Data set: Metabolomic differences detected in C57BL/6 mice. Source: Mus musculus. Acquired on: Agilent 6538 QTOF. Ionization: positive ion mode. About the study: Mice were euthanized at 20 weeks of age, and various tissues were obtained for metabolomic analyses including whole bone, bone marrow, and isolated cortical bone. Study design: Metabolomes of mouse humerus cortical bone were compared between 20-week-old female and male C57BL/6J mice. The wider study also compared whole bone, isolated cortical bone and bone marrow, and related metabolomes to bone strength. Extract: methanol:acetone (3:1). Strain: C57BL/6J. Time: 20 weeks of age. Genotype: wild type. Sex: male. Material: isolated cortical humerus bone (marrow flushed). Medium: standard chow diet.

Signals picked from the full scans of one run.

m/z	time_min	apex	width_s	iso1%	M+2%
862.498	6.04	5.0e3	7	57	-
815.559	6.04	4.6e3	8	-	-
359.163	6.04	4.4e3	10	-	-
1009.557	6.04	3.3e3	8	62	-
906.488	6.04	2.8e3	10	-	-
825.032	6.04	2.1e3	8	-	-
920.458	6.04	1.9e3	14	-	-
958.414	6.04	1.7e3	7	-	-
1220.321	6.04	1.6e3	5	-	-
905.488	6.04	1.5e3	12	-	-
1225.312	6.04	1.4e3	5	101	-
513.799	6.06	8.4e3	7	-	-
524.265	6.06	7.9e3	8	51	-
803.527	6.06	4.8e3	12	-	-
884.488	6.06	2.3e3	10	-	-
852.668	6.06	1.7e3	8	-	-
418.744	6.09	5.7e3	8	58	-
893.543	6.09	2.3e3	12	-	-
933.528	6.09	2.3e3	27	63	-
859.522	6.09	2.1e3	18	-	-
883.516	6.09	1.9e3	14	-	-
805.046	6.09	1.8e3	8	-	-
879.488	6.09	1.6e3	7	-	-
895.549	6.09	1.4e3	11	-	-
951.525	6.09	1.4e3	8	-	-
335.159	6.11	7.5e3	11	27	-
824.552	6.11	6.5e3	10	-	-
339.176	6.11	6.3e3	11	-	-
799.529	6.11	5.8e3	5	-	-
864.501	6.11	3.8e3	10	-	-
421.760	6.11	3.6e3	8	-	-
413.763	6.11	2.2e3	5	-	-
151.126	6.11	1.8e3	29	-	-
927.510	6.11	1.6e3	11	-	-
246.174	6.11	1.5e3	8	-	-
133.072	6.11	1.5e3	42	-	-
369.245	6.11	1.5e3	14	-	-
385.267	6.11	1.5e3	27	-	-
181.939	6.11	1.3e3	12	-	-
406.740	6.13	8.8e3	8	53	-
763.587	6.13	7.8e3	8	-	-
759.681	6.13	5.3e3	8	-	-
840.510	6.13	5.0e3	5	72	-
476.307	6.13	4.6e3	15	-	-
842.520	6.13	4.3e3	8	49	-
865.514	6.13	4.2e3	10	-	-
867.530	6.13	4.0e3	11	80	45
866.522	6.13	3.8e3	10	-	-
341.170	6.13	1.9e3	10	-	-
881.494	6.13	1.7e3	10	-	-
860.526	6.15	5.3e3	14	45	-
395.215	6.15	4.4e3	11	-	-
311.162	6.15	3.0e3	12	-	-
899.475	6.15	2.5e3	5	-	-
399.756	6.15	2.4e3	7	-	-
815.549	6.15	2.3e3	15	-	-
401.762	6.15	2.2e3	8	-	-
397.209	6.15	2.1e3	8	-	-
207.010	6.15	1.2e3	14	-	-
836.530	6.18	5.4e3	19	64	-
752.509	6.18	4.8e3	8	-	-
740.545	6.18	4.0e3	7	-	-
704.511	6.18	3.4e3	5	-	-
464.345	6.18	2.8e3	12	-	-
313.159	6.18	2.5e3	7	-	-
101.114	6.18	2.5e3	45	-	-
450.289	6.18	2.2e3	15	-	-
103.127	6.18	2.1e3	8	-	-
415.257	6.18	2.0e3	7	-	-
838.542	6.20	6.5e3	12	53	-
742.562	6.20	6.4e3	11	51	-
728.509	6.20	6.1e3	10	42	-
774.553	6.22	4.4e3	8	56	-
816.563	6.22	2.4e3	11	-	-
125.964	6.22	2.2e3	16	-	-
592.256	6.24	3.8e3	20	39	-
812.533	6.24	3.7e3	12	-	-
186.100	6.24	3.1e3	20	-	-
123.962	6.24	2.5e3	20	-	-
348.130	6.27	9.0e3	11	20	-
546.279	6.27	6.9e3	12	47	-
176.099	6.27	2.5e3	25	-	-
116.970	6.27	2.2e3	41	-	-
818.581	6.27	2.1e3	8	-	-
880.560	6.27	1.8e3	15	-	-
246.179	6.27	1.5e3	26	-	-
404.156	6.27	1.4e3	8	-	-
267.898	6.27	1.4e3	27	-	-
508.295	6.27	1.4e3	12	-	-
535.811	6.29	5.7e3	8	-	-
326.147	6.29	1.8e3	11	-	-
364.104	6.29	1.7e3	10	-	-
215.859	6.29	1.6e3	20	-	-
289.119	6.29	1.3e3	44	-	-
437.183	6.29	1.2e3	23	-	-
153.116	6.29	1.2e3	19	-	-
427.292	6.31	4.1e3	7	-	-
791.554	6.31	2.6e3	11	-	-
572.292	6.31	2.5e3	20	-	-
305.148	6.31	2.3e3	16	-	-
876.523	6.31	1.8e3	15	-	-
132.928	6.31	1.6e3	37	-	-
254.000	6.31	1.6e3	18	-	-
899.554	6.31	1.5e3	11	-	-
335.165	6.31	1.4e3	8	-	-
269.900	6.31	1.4e3	19	-	-
472.240	6.31	1.3e3	34	-	-
120.907	6.34	7.5e3	97	-	-
254.144	6.34	4.6e3	31	18	-
853.570	6.34	4.4e3	5	-	-
141.933	6.34	3.6e3	20	-	-
855.564	6.34	2.7e3	8	-	-
875.550	6.34	2.6e3	8	-	-
877.555	6.34	2.2e3	7	-	-
426.279	6.34	2.0e3	8	-	-
427.788	6.34	1.6e3	8	-	-
143.958	6.34	1.6e3	14	-	-
453.164	6.34	1.4e3	10	-	-
873.538	6.34	1.4e3	15	-	-
240.235	6.34	1.3e3	29	-	-
169.168	6.34	1.2e3	29	-	-
548.288	6.36	6.5e3	23	27	-
524.289	6.36	2.9e3	22	-	-
226.158	6.36	2.2e3	10	-	-
851.555	6.36	2.0e3	11	-	-
841.569	6.36	1.2e3	14	-	-
268.268	6.36	1.1e3	14	-	-
139.104	6.38	6.1e3	16	-	-
198.081	6.38	3.5e3	30	-	-
104.954	6.38	3.1e3	124	-	-
254.866	6.38	1.5e3	25	-	-
313.965	6.38	1.4e3	16	-	-
580.223	6.38	1.4e3	19	-	-
172.952	6.38	1.1e3	18	-	-
117.957	6.40	2.4e3	95	-	-
522.276	6.40	1.9e3	23	-	-
161.101	6.40	1.8e3	18	-	-
678.457	6.40	1.3e3	7	-	-
137.962	6.43	7.9e3	214	-	-
498.278	6.43	3.5e3	22	42	-
305.154	6.43	2.4e3	40	-	-
114.088	6.43	2.3e3	18	-	-
645.292	6.43	2.0e3	8	-	-
453.157	6.43	1.4e3	31	-	-
621.295	6.43	1.3e3	18	-	-
108.910	6.43	1.1e3	11	-	-
666.426	6.45	2.8e3	7	-	-
245.182	6.45	2.5e3	10	-	-
214.003	6.45	1.9e3	30	-	-
181.939	6.45	1.4e3	10	-	-
217.097	6.47	4.5e3	57	-	-
623.308	6.47	4.5e3	23	-	-
643.279	6.47	2.9e3	19	-	-
603.284	6.47	1.9e3	22	-	-
179.937	6.47	1.4e3	42	-	-
252.075	6.49	7.8e3	8	-	-
284.009	6.49	5.2e3	10	-	-
187.107	6.49	3.7e3	10	-	-
274.052	6.49	3.5e3	10	-	-
672.410	6.49	2.6e3	8	-	-
182.958	6.49	2.4e3	31	-	-
341.967	6.49	2.2e3	7	-	-
341.299	6.49	2.1e3	30	-	-
584.318	6.49	2.1e3	22	-	-
292.012	6.49	1.6e3	5	-	-
322.115	6.49	1.4e3	15	-	-
674.423	6.49	1.2e3	5	-	-
568.289	6.52	5.7e3	7	35	-
286.011	6.52	5.6e3	8	-	-
557.825	6.52	4.7e3	8	75	-
240.127	6.52	4.1e3	26	-	-
325.181	6.52	2.7e3	18	-	-
638.393	6.52	1.8e3	8	-	-
655.242	6.52	1.7e3	19	-	-
185.095	6.52	1.2e3	19	-	-
176.141	6.52	1.1e3	16	-	-
125.964	6.54	2.7e3	12	-	-
790.557	6.54	1.3e3	12	-	-
435.302	6.56	4.8e3	8	33	-
398.339	6.56	3.2e3	10	-	-
311.168	6.56	1.8e3	26	-	-
200.118	6.56	1.7e3	5	-	-
393.033	6.56	1.3e3	8	-	-
833.635	6.59	8.0e3	11	57	-
101.962	6.59	7.9e3	60	-	-
149.021	6.59	6.7e3	18	-	-
434.301	6.59	6.2e3	11	-	-
433.294	6.59	4.1e3	7	59	-
279.927	6.59	1.6e3	20	-	-
146.014	6.59	1.6e3	10	-	-
792.543	6.59	1.5e3	23	-	-
210.013	6.61	6.5e3	18	-	-
787.655	6.61	3.4e3	7	-	-
104.951	6.61	2.7e3	10	-	-
624.315	6.61	2.0e3	14	-	-
785.646	6.61	1.5e3	11	-	-
177.978	6.61	1.4e3	18	-	-
337.097	6.61	1.2e3	16	-	-
225.985	6.61	1.2e3	19	-	-
107.965	6.63	5.0e3	35	-	-
676.411	6.63	1.8e3	8	-	-
321.105	6.63	1.6e3	11	-	-
103.053	6.63	1.5e3	14	-	-
330.104	6.63	1.4e3	18	-	-
646.397	6.63	1.2e3	12	-	-
233.029	6.65	5.5e3	7	-	-
195.053	6.65	4.2e3	8	-	-
298.118	6.65	2.8e3	7	-	-
622.396	6.65	2.6e3	11	-	-
151.126	6.65	1.8e3	16	-	-
706.589	6.65	1.5e3	8	-	-
247.048	6.68	7.3e3	10	19	-
260.078	6.68	5.4e3	8	-	-
123.962	6.68	4.5e3	25	-	-
350.086	6.68	3.2e3	10	-	-
116.947	6.68	2.7e3	33	-	-
264.262	6.68	2.5e3	10	-	-
268.143	6.68	2.4e3	7	-	-
275.101	6.68	2.0e3	10	-	-
392.151	6.68	1.7e3	11	-	-
290.125	6.68	1.5e3	8	-	-
753.577	6.68	1.4e3	7	-	-
279.072	6.70	8.8e3	8	-	-
343.281	6.70	4.3e3	7	-	-
335.114	6.70	3.6e3	12	-	-
380.246	6.70	3.6e3	12	-	-
300.169	6.70	3.4e3	11	-	-
379.243	6.70	3.3e3	5	-	-
209.072	6.70	2.7e3	11	-	-
701.551	6.70	2.5e3	7	-	-
263.076	6.70	2.0e3	11	-	-
390.136	6.70	1.8e3	11	-	-
644.382	6.70	1.5e3	8	-	-
395.872	6.70	1.1e3	5	-	-
381.243	6.70	1.1e3	7	-	-
579.838	6.72	5.4e3	7	-	-
314.150	6.72	2.8e3	10	-	-
812.533	6.72	1.4e3	15	-	-
199.125	6.72	1.3e3	12	-	-
358.136	6.74	6.1e3	11	-	-
293.053	6.74	2.8e3	15	-	-
396.093	6.74	2.5e3	14	-	-
185.095	6.74	2.0e3	12	-	-
108.910	6.74	1.6e3	20	-	-
236.830	6.74	1.4e3	14	-	-
264.109	6.77	6.4e3	11	-	-
205.038	6.77	5.2e3	12	-	-
594.365	6.77	4.3e3	7	-	-
126.023	6.77	3.8e3	16	-	-
249.086	6.77	3.8e3	8	-	-
310.095	6.77	3.5e3	11	-	-
237.006	6.77	3.0e3	8	-	-
340.034	6.77	2.8e3	10	-	-
608.386	6.77	2.8e3	8	-	-
171.018	6.77	1.8e3	12	-	-
333.995	6.77	1.3e3	12	-	-
129.098	6.77	1.2e3	18	-	-
324.072	6.79	9.2e3	10	21	-
118.907	6.79	8.7e3	50	-	-
234.060	6.79	5.2e3	8	-	-
245.095	6.79	1.4e3	14	-	-
250.856	6.79	1.3e3	29	-	-
153.008	6.79	1.2e3	12	-	-
150.933	6.79	1.1e3	16	-	-
203.145	6.81	8.3e3	25	-	-
602.336	6.81	3.7e3	7	-	-
160.947	6.81	3.5e3	46	-	-
232.106	6.81	2.9e3	11	-	-
202.096	6.81	2.6e3	12	-	-
143.024	6.81	2.2e3	15	-	-
331.996	6.81	2.2e3	19	-	-
213.861	6.81	1.7e3	48	-	-
193.053	6.81	1.3e3	12	-	-
102.951	6.83	8.3e3	138	-	-
200.079	6.83	7.8e3	8	-	-
298.076	6.83	3.7e3	10	-	-
244.072	6.83	2.5e3	7	-	-
589.305	6.83	1.8e3	14	-	-
225.128	6.83	1.8e3	11	-	-
211.012	6.83	1.7e3	5	-	-
201.088	6.83	1.7e3	7	-	-
385.267	6.83	1.2e3	10	-	-
141.043	6.86	5.1e3	14	-	-
352.126	6.86	2.1e3	16	-	-
149.935	6.86	1.9e3	16	-	-
246.087	6.86	1.7e3	12	-	-
121.964	6.86	1.7e3	10	-	-
420.147	6.86	1.4e3	15	-	-
111.088	6.86	1.2e3	10	-	-
116.069	6.88	6.3e3	12	-	-
302.626	6.88	6.0e3	12	-	-
502.323	6.88	5.0e3	8	-	-
552.392	6.88	3.0e3	5	-	-
179.019	6.88	1.9e3	8	-	-
138.965	6.88	1.6e3	25	-	-
164.139	6.88	1.6e3	31	-	-
383.161	6.90	5.9e3	11	28	-
531.240	6.90	4.5e3	10	-	-
266.091	6.90	4.4e3	10	-	-
648.273	6.90	3.6e3	11	49	-
186.100	6.90	3.4e3	27	-	-
660.228	6.90	3.2e3	7	-	-
690.239	6.90	3.0e3	10	-	-
204.028	6.90	1.8e3	18	-	-
653.294	6.90	1.8e3	8	-	-
258.107	6.90	1.7e3	14	-	-
434.127	6.90	1.6e3	11	-	-
103.053	6.90	1.5e3	18	-	-
296.654	6.90	1.4e3	8	-	-
312.630	6.93	7.7e3	7	30	-
587.306	6.93	7.3e3	7	-	-
658.299	6.93	6.2e3	11	-	-
652.281	6.93	5.3e3	11	-	-
675.290	6.93	4.8e3	11	-	-
1135.660	6.93	4.4e3	5	73	-
595.790	6.93	4.2e3	7	-	-
601.850	6.93	4.0e3	7	-	-
295.655	6.93	3.9e3	8	-	-
305.148	6.93	3.5e3	22	-	-
367.190	6.93	3.2e3	7	-	-
663.252	6.93	2.4e3	5	-	-
685.250	6.93	2.3e3	11	-	-
726.286	6.93	1.7e3	5	-	-
254.866	6.93	1.6e3	22	-	-
119.082	6.93	1.5e3	5	-	-
411.291	6.93	1.3e3	10	-	-
562.318	6.95	9.3e3	7	-	-
1113.670	6.95	6.0e3	5	-	-
123.962	6.95	5.4e3	8	-	-
582.285	6.95	4.4e3	7	-	-
1111.654	6.95	4.2e3	8	-	-
573.807	6.95	4.1e3	4	-	-
290.623	6.95	3.5e3	5	-	-
267.261	6.95	3.3e3	12	-	-
1091.689	6.95	3.2e3	5	-	-
1133.642	6.95	3.0e3	5	-	-
642.256	6.95	2.9e3	8	-	-
1089.666	6.95	2.6e3	5	-	-
575.307	6.95	2.6e3	5	-	-
299.627	6.95	2.5e3	10	-	-
628.284	6.95	2.3e3	8	-	-
1109.642	6.95	2.3e3	10	-	-
669.276	6.95	1.9e3	10	-	-
310.628	6.95	1.6e3	11	-	-
133.072	6.95	1.5e3	14	-	-
288.074	6.95	1.4e3	7	-	-
147.509	6.95	1.4e3	7	-	-
289.646	6.97	5.5e3	7	-	-
338.107	6.97	4.3e3	8	-	-
139.104	6.97	4.3e3	11	-	-
612.312	6.97	3.9e3	5	-	-
340.124	6.97	2.9e3	8	-	-
378.085	6.97	2.9e3	12	-	-
639.263	6.97	2.2e3	8	-	-
1087.651	6.97	2.2e3	7	-	-
1019.691	6.97	1.9e3	5	-	-
189.134	6.97	1.4e3	27	-	-
237.065	6.97	1.2e3	5	-	-
560.300	6.99	6.8e3	5	50	-
576.267	6.99	5.2e3	7	-	-
128.960	6.99	5.0e3	127	-	-
532.331	6.99	4.9e3	5	-	-
1085.640	6.99	4.0e3	8	-	-
252.954	6.99	3.9e3	5	-	-
1063.657	6.99	3.3e3	7	64	71
288.635	6.99	3.0e3	8	-	-
578.273	6.99	2.7e3	8	-	-
149.030	6.99	2.4e3	8	-	-
337.180	6.99	2.2e3	8	-	-
611.314	6.99	2.0e3	11	-	-
616.251	6.99	1.7e3	11	-	-
195.997	6.99	1.4e3	15	-	-
223.025	6.99	1.4e3	18	-	-
1039.653	7.02	6.2e3	5	55	-
558.293	7.02	6.1e3	10	-	-
313.029	7.02	5.4e3	11	-	-
140.540	7.02	5.0e3	12	-	-
603.292	7.02	4.7e3	11	-	-
282.014	7.02	4.7e3	10	-	-
162.943	7.02	4.3e3	18	-	-
280.073	7.02	4.2e3	10	-	-
1041.669	7.02	4.1e3	7	51	-
255.999	7.02	3.7e3	14	-	-
259.652	7.02	3.4e3	7	-	-
524.791	7.02	3.3e3	7	-	-
310.028	7.02	3.1e3	12	-	-
527.807	7.02	3.0e3	5	-	-
315.026	7.02	2.9e3	11	-	-
156.517	7.02	2.8e3	16	-	-
618.239	7.02	2.6e3	7	-	-
335.159	7.02	2.6e3	10	-	-
1061.642	7.02	2.3e3	7	-	-
610.300	7.02	2.3e3	12	-	-
670.446	7.02	2.0e3	5	-	-
263.234	7.02	2.0e3	11	-	-
311.162	7.02	1.9e3	15	-	-
599.259	7.02	1.8e3	12	-	-
134.891	7.02	1.5e3	19	-	-
332.617	7.02	1.5e3	10	-	-
478.320	7.04	8.6e3	8	28	-
